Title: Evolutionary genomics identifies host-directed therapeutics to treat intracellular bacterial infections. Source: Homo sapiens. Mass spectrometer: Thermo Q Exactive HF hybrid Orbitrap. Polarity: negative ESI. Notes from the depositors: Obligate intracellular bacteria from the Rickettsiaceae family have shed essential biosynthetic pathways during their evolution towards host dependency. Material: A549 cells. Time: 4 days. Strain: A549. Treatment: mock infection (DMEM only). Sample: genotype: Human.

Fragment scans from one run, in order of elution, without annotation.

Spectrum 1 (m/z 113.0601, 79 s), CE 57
Mass	68.9957
abundance	100

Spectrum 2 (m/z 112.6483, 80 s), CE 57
Mass	68.9958
abundance	100

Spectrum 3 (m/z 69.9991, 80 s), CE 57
Mass	50.4867	51.6680	51.9461	60.1829	64.5993	65.0507	65.6330	65.7414	67.4830	69.9991
abundance	2	2	3	2	2	2	2	2	2	100

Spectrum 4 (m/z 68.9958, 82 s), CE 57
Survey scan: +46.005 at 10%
Mass	68.9958
abundance	100

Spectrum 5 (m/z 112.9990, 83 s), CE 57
Mass	68.9958
abundance	100

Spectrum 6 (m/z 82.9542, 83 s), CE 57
Mass	66.9592	82.9542
abundance	10	100

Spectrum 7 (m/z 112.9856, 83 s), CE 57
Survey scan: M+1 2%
Mass	68.9957	112.9857
abundance	100	4

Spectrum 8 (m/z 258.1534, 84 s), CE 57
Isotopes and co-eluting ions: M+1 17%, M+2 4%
Mass	70.0090	221.4721
abundance	71	100

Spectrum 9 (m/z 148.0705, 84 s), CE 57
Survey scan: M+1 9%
Mass	65.9985	102.0345	120.0755	148.0705
abundance	3	1	2	100

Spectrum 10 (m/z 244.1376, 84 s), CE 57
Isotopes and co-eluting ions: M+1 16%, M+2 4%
Mass	62.8409	67.2925	79.8298	82.5584	83.8532	88.1391	146.3383	244.1375
abundance	87	93	75	100	82	76	80	97

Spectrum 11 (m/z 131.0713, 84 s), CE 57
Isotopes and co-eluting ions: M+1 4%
Mass	85.0657	131.0708
abundance	67	100

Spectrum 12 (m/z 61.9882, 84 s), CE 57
Mass	61.9883
abundance	100

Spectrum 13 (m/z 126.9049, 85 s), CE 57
Mass	63.9898	67.0734	92.9630	100.9179	126.9049
abundance	1	1	1	1	100

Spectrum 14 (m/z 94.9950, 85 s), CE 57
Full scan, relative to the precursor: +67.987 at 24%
Mass	58.9990	76.9702	94.9950
abundance	10	10	100

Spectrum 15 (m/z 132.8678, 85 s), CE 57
Mass	77.0904	96.6955	132.8678
abundance	2	2	100

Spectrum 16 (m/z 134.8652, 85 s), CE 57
Mass	57.3249	79.6500	91.8654	134.8654
abundance	1	1	1	100

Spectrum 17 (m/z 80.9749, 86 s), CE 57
Mass	80.9169
abundance	100

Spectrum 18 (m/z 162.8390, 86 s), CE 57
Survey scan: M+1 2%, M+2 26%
Mass	91.0551	92.9957	103.9090	118.9922	126.0544	142.9924	162.8391
abundance	1	4	1	7	1	2	100

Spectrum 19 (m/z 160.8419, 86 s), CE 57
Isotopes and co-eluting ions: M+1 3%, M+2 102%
Mass	96.8558	99.0459	160.8421
abundance	1	1	100

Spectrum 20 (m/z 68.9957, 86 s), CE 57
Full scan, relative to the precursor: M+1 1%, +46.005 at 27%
Mass	65.5235	68.9957
abundance	1	100

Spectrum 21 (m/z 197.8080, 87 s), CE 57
Mass	160.8422	162.8391	197.8080
abundance	36	100	73

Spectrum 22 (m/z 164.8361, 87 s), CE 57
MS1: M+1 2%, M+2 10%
Mass	67.0102	68.9380	123.0658	144.9898	147.0449	147.9562	164.8361
abundance	2	2	2	2	3	2	100

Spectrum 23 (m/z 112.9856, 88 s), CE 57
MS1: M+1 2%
Mass	68.9957	112.9854
abundance	100	4

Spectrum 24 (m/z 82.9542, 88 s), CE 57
Mass	66.9592	82.9541
abundance	10	100

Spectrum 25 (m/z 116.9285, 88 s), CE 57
Mass	59.0137	66.9804	73.0293	99.9258	116.9285
abundance	100	2	8	47	67

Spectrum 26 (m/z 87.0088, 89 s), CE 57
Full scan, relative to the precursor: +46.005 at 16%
Mass	74.3899	87.0084
abundance	75	100

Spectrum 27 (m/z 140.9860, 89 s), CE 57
Mass	61.6031	80.5644	118.4467
abundance	100	70	83

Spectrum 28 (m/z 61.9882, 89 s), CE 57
Mass	61.9882
abundance	100

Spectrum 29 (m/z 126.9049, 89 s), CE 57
Mass	93.5853	126.9049
abundance	1	100

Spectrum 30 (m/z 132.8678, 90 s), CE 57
Mass	59.3781	74.2011	77.3704	87.9430	95.8347	101.2183	132.8678
abundance	2	2	2	2	2	2	100

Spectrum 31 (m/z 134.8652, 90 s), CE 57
Mass	65.0881	70.1715	71.5290	72.6992	73.5555	85.6007	89.8272	134.8653
abundance	2	1	2	2	2	2	2	100

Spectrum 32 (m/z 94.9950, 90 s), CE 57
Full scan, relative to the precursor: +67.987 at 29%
Mass	76.9700	94.9951
abundance	25	100

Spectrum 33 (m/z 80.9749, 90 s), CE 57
Mass	58.5738	75.6927
abundance	100	92

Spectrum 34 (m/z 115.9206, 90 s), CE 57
Mass	92.0128	99.9258	115.9205
abundance	10	85	100

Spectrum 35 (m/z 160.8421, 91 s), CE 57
Mass	99.9255	116.9284	160.8421
abundance	1	2	100

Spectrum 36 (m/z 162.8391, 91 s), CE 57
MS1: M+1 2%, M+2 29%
Mass	92.9958	118.9924	142.9925	162.8391
abundance	2	3	1	100

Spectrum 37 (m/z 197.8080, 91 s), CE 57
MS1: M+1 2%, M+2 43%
Mass	61.9883	160.8421	162.8391	197.8079
abundance	2	37	100	91

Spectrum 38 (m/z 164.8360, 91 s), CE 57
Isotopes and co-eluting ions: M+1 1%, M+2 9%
Mass	51.6910	85.3503	164.8362
abundance	2	2	100

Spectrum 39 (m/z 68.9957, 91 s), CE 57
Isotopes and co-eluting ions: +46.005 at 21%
Mass	68.9957
abundance	100

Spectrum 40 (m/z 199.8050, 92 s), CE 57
Mass	99.9257	162.8391	164.8361	199.8050
abundance	27	98	92	100

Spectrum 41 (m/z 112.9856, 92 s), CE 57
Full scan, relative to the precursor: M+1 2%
Mass	68.9957	112.9857
abundance	100	4

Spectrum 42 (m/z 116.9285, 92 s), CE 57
Mass	59.0137	99.9258	116.9285
abundance	100	43	60

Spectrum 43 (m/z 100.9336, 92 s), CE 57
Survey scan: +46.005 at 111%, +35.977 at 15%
Mass	57.0343	100.9334
abundance	100	33

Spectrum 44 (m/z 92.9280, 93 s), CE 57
Mass	74.9925	92.9281
abundance	32	100

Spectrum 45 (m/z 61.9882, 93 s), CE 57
Mass	61.9883
abundance	100

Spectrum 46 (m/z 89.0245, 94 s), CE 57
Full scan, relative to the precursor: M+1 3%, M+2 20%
Mass	71.6413	89.0244
abundance	6	100

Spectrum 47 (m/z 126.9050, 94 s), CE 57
Mass	59.8100	67.0822	126.9049
abundance	1	1	100

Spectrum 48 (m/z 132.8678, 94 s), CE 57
Mass	80.9978	99.0577	104.9208	115.9207	132.8678
abundance	3	3	4	25	100

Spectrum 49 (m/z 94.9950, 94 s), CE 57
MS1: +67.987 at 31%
Mass	76.9702	94.9949
abundance	27	100

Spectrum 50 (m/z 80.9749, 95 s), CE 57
Mass	54.3463
abundance	100

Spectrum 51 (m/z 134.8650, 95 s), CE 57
Mass	55.1933	99.9256	134.8654
abundance	4	7	100

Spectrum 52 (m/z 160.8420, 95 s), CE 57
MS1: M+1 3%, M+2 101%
Mass	99.9258	116.9285	142.9249	160.8421
abundance	1	6	1	100

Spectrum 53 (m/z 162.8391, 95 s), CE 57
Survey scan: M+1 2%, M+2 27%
Mass	92.9955	118.9927	125.9754	142.9925	162.8391
abundance	3	7	1	1	100

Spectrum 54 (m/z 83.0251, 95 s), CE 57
Mass	66.9592	83.0251
abundance	39	100

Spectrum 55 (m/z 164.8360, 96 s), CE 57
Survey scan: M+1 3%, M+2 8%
Mass	83.9958	111.0068	121.0294	164.8362
abundance	4	3	8	100

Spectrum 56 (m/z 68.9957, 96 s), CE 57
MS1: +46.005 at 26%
Mass	68.9957
abundance	100

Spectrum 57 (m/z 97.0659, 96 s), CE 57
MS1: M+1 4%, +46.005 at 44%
Mass	78.9590	97.0659
abundance	100	31

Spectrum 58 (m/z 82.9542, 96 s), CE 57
Mass	51.2835	66.1602	66.9592	74.5788	78.1516	82.9542
abundance	1	2	13	1	1	100

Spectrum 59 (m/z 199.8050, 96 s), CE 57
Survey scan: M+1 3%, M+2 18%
Mass	71.0137	99.9257	162.8391	162.8719	164.7942	164.8361	199.8050
abundance	2	7	80	2	2	77	100

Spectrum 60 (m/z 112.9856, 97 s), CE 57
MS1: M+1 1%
Mass	68.9957	112.9855
abundance	100	3

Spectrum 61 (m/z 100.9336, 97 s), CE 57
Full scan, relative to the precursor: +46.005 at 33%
Mass	57.0346	100.9338
abundance	55	100

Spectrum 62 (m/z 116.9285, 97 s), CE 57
Mass	59.0137	73.0295	99.9258	100.9260	116.9286
abundance	22	4	68	6	100

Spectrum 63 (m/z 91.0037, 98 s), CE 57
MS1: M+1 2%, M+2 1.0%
Mass	69.0379	74.0505
abundance	100	90

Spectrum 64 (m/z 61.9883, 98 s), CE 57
Mass	61.9883
abundance	100

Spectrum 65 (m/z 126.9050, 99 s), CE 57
Mass	56.0444	102.0874	126.9050
abundance	1	1	100

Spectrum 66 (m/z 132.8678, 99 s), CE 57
Mass	51.0393	54.9232	113.0911	115.9205	132.8678
abundance	4	4	4	23	100

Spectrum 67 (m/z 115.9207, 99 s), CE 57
Mass	67.9610	99.9258	115.9206
abundance	2	69	100

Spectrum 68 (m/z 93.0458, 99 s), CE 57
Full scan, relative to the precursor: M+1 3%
Mass	66.0350	93.0458
abundance	4	100

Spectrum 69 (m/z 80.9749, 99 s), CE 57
Mass	51.8278	54.2388	62.6457	64.6278	66.8193
abundance	82	97	97	100	83

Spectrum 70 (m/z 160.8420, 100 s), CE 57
Mass	65.3098	78.1369	116.9285	140.6387	160.8421
abundance	1	1	2	1	100

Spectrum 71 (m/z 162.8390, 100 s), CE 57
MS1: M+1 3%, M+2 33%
Mass	92.9957	118.9924	142.9928	162.8391
abundance	4	9	2	100

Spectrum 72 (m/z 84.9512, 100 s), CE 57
Mass	68.9563	78.2763	84.9512
abundance	12	1	100

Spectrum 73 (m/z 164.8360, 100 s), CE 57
Mass	121.0295	164.8362
abundance	100	14

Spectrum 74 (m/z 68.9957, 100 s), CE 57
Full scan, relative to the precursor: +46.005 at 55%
Mass	51.4326	60.7099	68.9958
abundance	4	4	100

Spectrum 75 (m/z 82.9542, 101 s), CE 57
Mass	66.9592	82.9542
abundance	12	100

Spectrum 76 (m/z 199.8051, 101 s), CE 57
Mass	61.9882	162.8392	164.8362	199.8051
abundance	2	79	73	100

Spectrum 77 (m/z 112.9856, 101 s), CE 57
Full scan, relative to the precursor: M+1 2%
Mass	68.9958	112.9855
abundance	100	3

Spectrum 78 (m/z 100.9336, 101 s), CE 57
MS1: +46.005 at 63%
Mass	99.9258	100.9050	100.9259	100.9336
abundance	100	3	8	10

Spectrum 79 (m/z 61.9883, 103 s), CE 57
Mass	61.9882
abundance	100

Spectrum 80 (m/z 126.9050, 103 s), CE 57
Mass	82.9458	119.8853	126.9049
abundance	2	1	100

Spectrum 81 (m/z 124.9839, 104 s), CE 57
Mass	61.9882	78.6397	95.7531	96.9603	98.4853
abundance	100	7	8	25	7

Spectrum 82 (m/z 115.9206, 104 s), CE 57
Mass	98.0697	99.9257	106.0957	115.9207
abundance	4	77	4	100

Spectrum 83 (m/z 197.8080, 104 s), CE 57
Mass	160.8422	162.8392	197.8080
abundance	38	100	71

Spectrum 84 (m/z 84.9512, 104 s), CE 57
Mass	54.5116	65.6679	68.9563	69.7011	72.0599	80.3784	84.9512
abundance	1	2	12	2	2	1	100

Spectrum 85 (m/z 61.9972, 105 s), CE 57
Mass	61.9882
abundance	100

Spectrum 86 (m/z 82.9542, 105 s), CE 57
Mass	53.0668	66.9592	82.9542
abundance	1	11	100

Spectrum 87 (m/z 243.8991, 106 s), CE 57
Mass	61.9882	89.9258	103.9201	105.9248	151.9142	197.9062	215.9198	243.8997
abundance	100	2	8	2	3	14	4	32

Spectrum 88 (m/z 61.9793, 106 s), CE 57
Mass	61.9882
abundance	100

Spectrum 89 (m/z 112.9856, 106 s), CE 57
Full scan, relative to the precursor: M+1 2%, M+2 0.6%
Mass	68.9958	112.9857
abundance	100	4

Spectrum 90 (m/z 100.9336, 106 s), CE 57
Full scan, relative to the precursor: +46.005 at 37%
Mass	62.9291	87.9387	100.9337
abundance	25	24	100

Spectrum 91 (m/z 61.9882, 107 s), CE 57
Mass	61.9883
abundance	100

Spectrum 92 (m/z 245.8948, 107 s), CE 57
Mass	61.9882	199.9017	245.8948
abundance	100	15	35

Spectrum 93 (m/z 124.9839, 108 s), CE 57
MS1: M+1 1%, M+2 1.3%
Mass	61.9882	96.9604	116.8325
abundance	100	12	2

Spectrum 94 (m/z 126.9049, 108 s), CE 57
Mass	73.0264	121.0091	126.9050
abundance	1	1	100

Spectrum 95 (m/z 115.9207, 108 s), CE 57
Mass	51.3097	59.4717	61.1434	91.5178	97.3157	99.9259	103.5679	115.9207
abundance	3	3	3	3	3	78	3	100

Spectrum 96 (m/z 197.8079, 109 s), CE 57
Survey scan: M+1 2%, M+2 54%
Mass	61.9883	160.8421	162.8391	197.8080
abundance	4	40	100	63

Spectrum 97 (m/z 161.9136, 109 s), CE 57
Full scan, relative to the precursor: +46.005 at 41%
Mass	61.9883	99.9258	115.9004	115.9206	161.9134
abundance	8	16	2	100	19

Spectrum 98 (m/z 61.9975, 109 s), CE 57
Mass	61.9882
abundance	100

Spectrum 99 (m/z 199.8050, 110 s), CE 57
Mass	61.9883	99.9259	162.8391	164.8361	199.8051
abundance	8	3	100	99	100

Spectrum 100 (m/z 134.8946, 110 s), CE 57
Mass	52.4019	53.3901	57.1449	63.5959	79.3006	99.9258	134.8947
abundance	3	3	3	3	3	30	100

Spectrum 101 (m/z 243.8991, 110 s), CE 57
Mass	61.9883	89.9259	103.9203	105.9254	151.9148	197.9065	215.9203	243.8994
abundance	100	2	7	4	3	16	4	39

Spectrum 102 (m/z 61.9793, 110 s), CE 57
Mass	61.9882
abundance	100

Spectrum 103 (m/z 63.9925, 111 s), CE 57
Mass	63.9925
abundance	100

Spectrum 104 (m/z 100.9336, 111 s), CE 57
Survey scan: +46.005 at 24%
Mass	68.8922	83.9958	100.9337
abundance	36	38	100

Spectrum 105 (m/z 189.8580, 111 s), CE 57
Mass	61.9883	122.1566	143.8651	161.8758	189.8577
abundance	30	4	100	57	17

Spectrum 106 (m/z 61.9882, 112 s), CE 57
Mass	61.9882
abundance	100

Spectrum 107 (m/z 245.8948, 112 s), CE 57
Mass	61.9882	63.9926	91.9215	199.9019	245.8948
abundance	100	2	2	14	32

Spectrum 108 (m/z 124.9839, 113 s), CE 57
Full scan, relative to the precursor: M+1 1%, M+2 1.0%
Mass	61.9883	96.9601
abundance	100	14

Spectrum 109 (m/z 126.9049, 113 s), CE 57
Mass	126.8820	126.9049	126.9327
abundance	2	100	1

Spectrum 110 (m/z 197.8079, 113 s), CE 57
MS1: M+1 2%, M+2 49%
Mass	61.9884	103.9201	160.8421	162.8391	197.8080
abundance	4	3	38	100	94

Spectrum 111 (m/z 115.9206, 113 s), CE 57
Mass	70.6158	77.8618	99.9257	115.9207
abundance	4	4	77	100

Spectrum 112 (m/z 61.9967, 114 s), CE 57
Mass	61.9882
abundance	100

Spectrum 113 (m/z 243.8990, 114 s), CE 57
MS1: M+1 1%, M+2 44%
Mass	61.9882	89.9256	103.9203	105.9254	151.9143	197.9066	215.9199	243.8993
abundance	100	2	8	3	3	16	3	28

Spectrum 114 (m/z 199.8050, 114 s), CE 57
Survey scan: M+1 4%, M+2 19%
Mass	61.9882	162.8391	164.8361	199.8051
abundance	5	94	89	100

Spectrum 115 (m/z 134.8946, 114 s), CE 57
Mass	89.8596	99.9258	108.9617	134.8946
abundance	2	20	2	100

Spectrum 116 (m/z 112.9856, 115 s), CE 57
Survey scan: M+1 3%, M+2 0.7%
Mass	68.9958	112.9857
abundance	100	3

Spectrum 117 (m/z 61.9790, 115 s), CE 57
Mass	61.9882
abundance	100

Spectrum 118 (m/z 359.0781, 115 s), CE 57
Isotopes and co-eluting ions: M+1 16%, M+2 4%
Mass	55.1647	60.5327	61.9882	65.1497	161.1642	173.3389	303.2363
abundance	5	5	100	5	5	6	6
